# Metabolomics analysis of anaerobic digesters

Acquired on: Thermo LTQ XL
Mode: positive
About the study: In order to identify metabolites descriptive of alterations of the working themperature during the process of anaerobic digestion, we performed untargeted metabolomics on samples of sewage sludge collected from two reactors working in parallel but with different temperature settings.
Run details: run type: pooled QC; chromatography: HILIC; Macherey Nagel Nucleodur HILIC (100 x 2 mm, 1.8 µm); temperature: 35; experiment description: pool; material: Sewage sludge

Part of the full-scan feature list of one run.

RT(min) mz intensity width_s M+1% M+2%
10.13 320.085 7.3e4 19 - -
10.13 451.066 1.1e4 6 - -
10.13 247.057 1.0e4 5 - -
10.14 320.012 1.7e4 20 - -
10.16 361.120 1.9e4 12 - -
10.16 320.116 1.8e4 19 - -
10.16 164.101 1.5e4 15 - -
10.16 303.120 1.2e4 8 - -
10.16 322.103 8.5e3 7 - -
10.17 303.080 7.3e4 4 - -
10.17 286.122 6.2e4 23 - -
10.17 59.061 1.7e4 16 - -
10.17 320.112 1.7e4 11 - -
10.17 286.183 1.2e4 17 - -
10.19 64.015 2.8e4 9 - -
10.20 189.123 4.6e4 11 - -
10.20 268.096 3.5e4 38 - -
10.20 288.117 3.3e4 39 - -
10.20 151.096 1.6e4 20 - -
10.20 60.063 1.4e4 5 - -
10.20 168.122 9.7e3 6 - -
10.22 320.087 6.5e4 11 - -
10.22 414.321 3.5e4 24 - -
10.22 370.295 2.8e4 11 - -
10.22 242.087 2.1e4 17 - -
10.22 304.079 1.6e4 12 - -
10.22 168.068 1.1e4 9 - -
10.22 289.109 1.1e4 12 - -
10.23 286.120 5.8e4 18 - -
10.23 320.105 4.2e4 17 - -
10.23 325.072 1.6e4 4 - -
10.23 77.071 1.3e4 19 - -
10.23 81.987 1.3e4 11 - -
10.23 260.160 1.1e4 11 - -
10.23 83.060 1.1e4 14 - -
10.23 306.264 9.4e3 12 - -
10.25 114.091 1.5e4 12 - -
10.25 391.284 9.8e3 11 - -
10.26 165.109 2.2e5 10 - -
10.28 268.103 9.2e4 30 - -
10.28 101.071 4.6e4 11 - -
10.28 229.154 2.9e4 14 - -
10.28 164.140 1.8e4 19 - -
10.28 270.093 1.1e4 12 - -
10.28 415.324 9.9e3 5 - -
10.28 224.128 9.2e3 13 - -
10.28 270.099 9.0e3 12 - -
10.29 286.129 1.7e4 18 - -
10.29 195.122 9.8e3 15 - -
10.30 277.052 3.6e4 17 - -
10.30 304.063 3.4e4 11 - -
10.30 643.084 1.9e4 29 - -
10.30 194.521 9.4e3 18 - -
10.32 341.023 3.8e5 20 7 5
10.32 570.163 5.4e4 23 - -
10.32 166.113 2.0e4 9 - -
10.32 77.004 1.1e4 9 - -
10.33 164.118 2.0e4 17 - -
10.33 287.121 1.3e4 10 - -
10.33 164.122 8.7e3 8 - -
10.35 60.044 3.7e5 36 - -
10.35 59.059 2.0e4 11 - -
10.35 571.220 1.4e4 12 - -
10.35 164.095 9.4e3 7 - -
10.35 222.151 9.4e3 8 - -
10.36 88.075 9.8e4 25 - -
10.36 164.116 2.9e4 13 - -
10.36 164.079 1.9e4 15 - -
10.38 164.115 3.8e4 14 - -
10.38 212.086 2.1e4 16 - -
10.38 286.127 2.0e4 12 - -
10.38 266.157 8.0e3 10 - -
10.39 165.109 3.7e5 9 - -
10.39 123.091 1.7e5 13 - -
10.39 164.103 3.6e4 12 - -
10.39 286.099 2.5e4 16 - -
10.39 214.083 1.3e4 6 - -
10.39 305.087 1.1e4 4 - -
10.39 571.167 9.1e3 18 - -
10.39 572.160 8.2e3 6 - -
10.39 346.169 7.9e3 5 - -
10.41 116.070 2.0e5 7 - -
10.41 449.216 1.4e5 7 11 -
10.41 192.141 6.0e4 17 - -
10.41 101.071 4.7e4 9 - -
10.41 401.177 3.4e4 7 - -
10.41 288.118 3.2e4 17 - -
10.41 343.019 2.5e4 9 - -
10.41 218.033 1.8e4 14 - -
10.41 286.254 1.4e4 60 - -
10.41 479.276 1.1e4 8 - -
10.42 74.096 7.9e4 22 - -
10.42 219.017 3.9e4 15 - -
10.42 326.066 3.2e4 10 - -
10.42 178.125 2.8e4 12 - -
10.42 146.094 2.4e4 13 - -
10.42 199.039 1.6e4 12 - -
10.42 331.171 1.1e4 5 - -
10.44 60.044 3.8e5 6 - -
10.44 200.023 3.6e5 7 - -
